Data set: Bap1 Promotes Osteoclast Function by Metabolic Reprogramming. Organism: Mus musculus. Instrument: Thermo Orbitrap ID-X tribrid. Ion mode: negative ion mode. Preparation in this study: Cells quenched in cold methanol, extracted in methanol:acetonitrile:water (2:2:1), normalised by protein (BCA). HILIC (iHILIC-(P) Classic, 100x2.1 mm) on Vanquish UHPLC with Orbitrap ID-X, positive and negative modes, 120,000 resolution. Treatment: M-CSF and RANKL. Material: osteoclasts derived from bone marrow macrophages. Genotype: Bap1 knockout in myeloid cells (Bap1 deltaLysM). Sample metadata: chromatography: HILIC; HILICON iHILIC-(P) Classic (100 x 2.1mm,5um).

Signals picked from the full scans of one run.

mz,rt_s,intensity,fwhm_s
279.233,298,1.3e4,17
91.040,298,1.1e4,28
371.094,298,9.7e3,15
393.072,298,9.4e3,8
199.170,298,7.9e3,51
124.040,298,7.5e3,56
626.194,298,7.3e3,15
241.217,298,7.1e3,28
269.249,298,6.5e3,22
308.139,298,6.2e3,15
174.957,298,5.9e3,42
107.025,298,5.3e3,17
112.040,298,4.9e3,58
115.076,298,4.7e3,19
68.580,300,1.9e4,12
624.197,300,6.9e3,17
729.201,302,2.2e4,5
729.192,302,1.9e4,7
163.040,302,9.2e3,12
96.009,302,5.5e3,14
156.946,302,4.9e3,9
185.082,302,4.3e3,5
196.029,302,3.5e3,10
181.070,303,2.5e4,7
532.082,303,2.4e4,7
222.098,303,1.8e4,9
347.103,303,1.7e4,10
360.087,303,1.7e4,8
402.080,303,1.1e4,7
556.032,303,1.1e4,9
444.036,303,8.0e3,7
292.059,303,6.5e3,7
327.087,303,4.7e3,7
179.540,303,4.2e3,10
445.156,305,1.7e4,9
556.025,305,1.6e4,5
272.091,305,1.3e4,5
180.065,305,1.1e4,10
119.050,305,9.4e3,9
288.888,305,7.7e3,7
93.035,305,6.3e3,10
506.052,305,6.0e3,10
173.981,305,5.7e3,16
154.992,305,3.5e3,12
108.045,305,2.6e3,21
83.014,305,2.4e3,7
384.082,305,2.3e3,7
142.041,305,2.2e3,21
134.036,305,2.2e3,10
105.046,305,1.9e3,27
110.974,305,1.9e3,10
116.928,307,2.5e4,15
293.064,307,8.3e3,14
197.895,307,6.1e3,19
187.109,307,5.1e3,9
211.911,307,4.7e3,18
611.140,307,3.9e3,9
243.028,307,3.9e3,12
194.900,307,2.7e3,19
139.051,307,2.5e3,18
129.038,307,2.0e3,23
282.066,307,1.8e3,10
198.893,307,1.3e3,14
470.911,309,2.1e4,11
244.960,309,1.9e4,16
165.034,309,1.5e4,10
322.073,309,9.6e3,18
178.884,309,8.9e3,12
80.965,309,6.8e3,9
132.967,309,6.3e3,18
356.951,309,6.0e3,12
99.926,309,5.8e3,25
436.896,309,5.2e3,14
514.919,309,4.9e3,12
320.092,309,4.4e3,9
212.934,309,4.2e3,9
336.974,309,3.5e3,7
146.962,309,3.0e3,12
76.971,309,1.6e3,18
470.906,310,2.0e4,11
110.989,310,1.1e4,11
468.948,310,9.7e3,12
468.942,310,5.7e3,11
548.890,310,3.5e3,12
194.967,310,3.4e3,18
382.869,310,2.9e3,14
180.900,310,2.9e3,14
78.964,310,1.9e3,9
110.636,310,1.2e3,9
110.989,312,1.1e4,18
158.534,312,9.4e3,9
356.953,312,6.0e3,7
436.891,312,5.0e3,12
78.961,312,4.8e3,11
110.994,312,3.9e3,11
208.916,312,3.7e3,16
514.912,312,3.3e3,12
118.951,312,3.3e3,16
675.734,312,2.1e3,12
522.042,312,1.5e3,12
